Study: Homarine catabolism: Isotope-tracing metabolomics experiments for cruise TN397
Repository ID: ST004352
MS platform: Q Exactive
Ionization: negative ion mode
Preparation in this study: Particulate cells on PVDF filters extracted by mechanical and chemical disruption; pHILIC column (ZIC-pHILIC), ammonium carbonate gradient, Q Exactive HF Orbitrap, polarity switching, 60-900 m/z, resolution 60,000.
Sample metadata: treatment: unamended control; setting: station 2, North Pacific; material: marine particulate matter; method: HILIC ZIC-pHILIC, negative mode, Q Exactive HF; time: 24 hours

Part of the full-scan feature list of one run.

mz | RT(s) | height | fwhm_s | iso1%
152.9949 | 575 | 3.1e5 | 12 | -
156.9969 | 575 | 1.2e5 | 64 | -
114.0549 | 576 | 1.4e5 | 11 | -
135.9441 | 577 | 4.6e5 | 24 | -
121.0509 | 577 | 2.8e5 | 28 | -
122.0349 | 577 | 2.1e5 | 21 | -
147.0667 | 577 | 1.6e5 | 17 | -
172.0622 | 577 | 1.1e5 | 4 | -
146.0714 | 577 | 9.7e4 | 15 | -
119.0240 | 577 | 9.2e4 | 5 | -
108.0556 | 577 | 7.2e4 | 6 | -
123.0189 | 577 | 6.0e4 | 39 | -
200.0937 | 577 | 4.0e4 | 18 | -
93.0195 | 579 | 4.3e4 | 23 | -
61.0167 | 580 | 2.5e5 | 7 | -
112.9982 | 581 | 1.5e5 | 360 | -
61.0361 | 581 | 4.7e4 | 28 | -
100.0029 | 581 | 4.2e4 | 50 | -
318.0613 | 582 | 9.5e4 | 14 | -
109.9409 | 582 | 4.2e4 | 61 | -
282.0845 | 583 | 8.7e4 | 14 | -
180.0660 | 584 | 5.1e4 | 28 | -
320.0581 | 584 | 3.9e4 | 15 | -
94.9239 | 585 | 3.7e5 | 7 | -
99.0188 | 585 | 9.0e4 | 13 | -
80.9640 | 585 | 2.7e5 | 29 | -
94.0287 | 585 | 4.0e4 | 29 | -
245.0859 | 586 | 1.1e5 | 10 | -
80.9156 | 587 | 3.5e5 | 5 | -
172.0276 | 588 | 8.0e4 | 33 | -
150.0551 | 588 | 3.8e4 | 13 | -
135.9441 | 589 | 4.8e5 | 15 | -
110.9249 | 589 | 2.0e5 | 40 | -
187.0970 | 589 | 7.1e4 | 11 | -
471.9428 | 589 | 4.5e4 | 8 | -
80.9157 | 592 | 3.2e5 | 26 | -
414.1633 | 593 | 1.1e5 | 15 | -
168.0328 | 593 | 3.8e4 | 17 | -
450.1401 | 594 | 2.0e5 | 18 | 22
91.0290 | 595 | 3.3e5 | 13 | -
90.0086 | 595 | 1.6e5 | 7 | -
99.0187 | 595 | 7.5e4 | 5 | -
109.0396 | 596 | 4.0e5 | 16 | 7
107.0433 | 596 | 2.5e5 | 19 | -
122.0349 | 596 | 1.7e5 | 9 | -
116.0243 | 596 | 1.0e5 | 30 | -
89.0133 | 596 | 8.0e4 | 33 | -
152.0457 | 596 | 4.7e4 | 26 | -
67.0289 | 596 | 3.9e4 | 10 | -
146.0544 | 596 | 3.8e4 | 17 | -
87.9715 | 597 | 4.8e5 | 22 | -
136.0506 | 597 | 1.5e5 | 30 | -
135.9441 | 598 | 4.3e5 | 84 | 5
250.0488 | 598 | 6.5e4 | 91 | -
143.0453 | 599 | 8.6e4 | 13 | -
149.0449 | 600 | 8.0e4 | 14 | -
105.0182 | 600 | 7.9e4 | 13 | -
61.0174 | 601 | 1.8e5 | 4 | -
289.0698 | 603 | 2.9e5 | 11 | 11
91.0290 | 603 | 2.4e5 | 28 | -
202.0403 | 603 | 1.1e5 | 12 | -
99.0187 | 603 | 6.9e4 | 6 | -
168.0604 | 603 | 5.8e4 | 11 | -
94.9239 | 604 | 3.5e5 | 4 | -
480.9088 | 604 | 1.0e5 | 4 | -
259.9362 | 604 | 8.5e4 | 12 | -
204.0374 | 604 | 8.3e4 | 12 | -
155.0106 | 605 | 2.0e5 | 11 | -
166.0633 | 605 | 1.6e5 | 11 | -
164.0379 | 605 | 5.2e4 | 13 | -
291.0667 | 606 | 8.2e4 | 14 | -
61.0014 | 608 | 1.0e5 | 6 | -
94.9239 | 608 | 3.5e5 | 5 | -
146.9661 | 608 | 4.4e4 | 5 | -
167.0124 | 609 | 3.7e5 | 23 | -
122.0349 | 609 | 1.3e5 | 9 | -
187.0607 | 609 | 1.2e5 | 12 | -
99.0188 | 609 | 6.7e4 | 13 | -
215.0326 | 609 | 4.1e4 | 16 | -
125.9453 | 611 | 1.7e5 | 28 | -
112.9845 | 614 | 4.5e4 | 55 | -
94.9239 | 615 | 3.6e5 | 20 | -
61.0011 | 615 | 1.0e5 | 13 | -
140.0012 | 615 | 3.9e4 | 20 | -
625.9945 | 616 | 4.5e4 | 5 | -
694.0020 | 616 | 4.1e4 | 8 | -
327.1202 | 619 | 9.8e4 | 10 | -
196.0741 | 619 | 4.7e4 | 13 | -
92.0242 | 619 | 2.8e5 | 15 | -
245.1142 | 619 | 7.4e4 | 13 | -
99.0188 | 620 | 7.5e4 | 5 | -
353.9876 | 620 | 5.4e4 | 25 | -
178.9489 | 622 | 3.9e4 | 39 | -
110.9249 | 623 | 3.3e5 | 31 | -
122.0349 | 627 | 1.5e5 | 5 | -
131.0007 | 627 | 4.4e4 | 24 | -
358.9802 | 628 | 8.3e4 | 25 | -
466.9838 | 628 | 7.6e4 | 21 | -
165.0397 | 628 | 5.2e4 | 15 | -
695.3335 | 628 | 4.9e4 | 7 | -
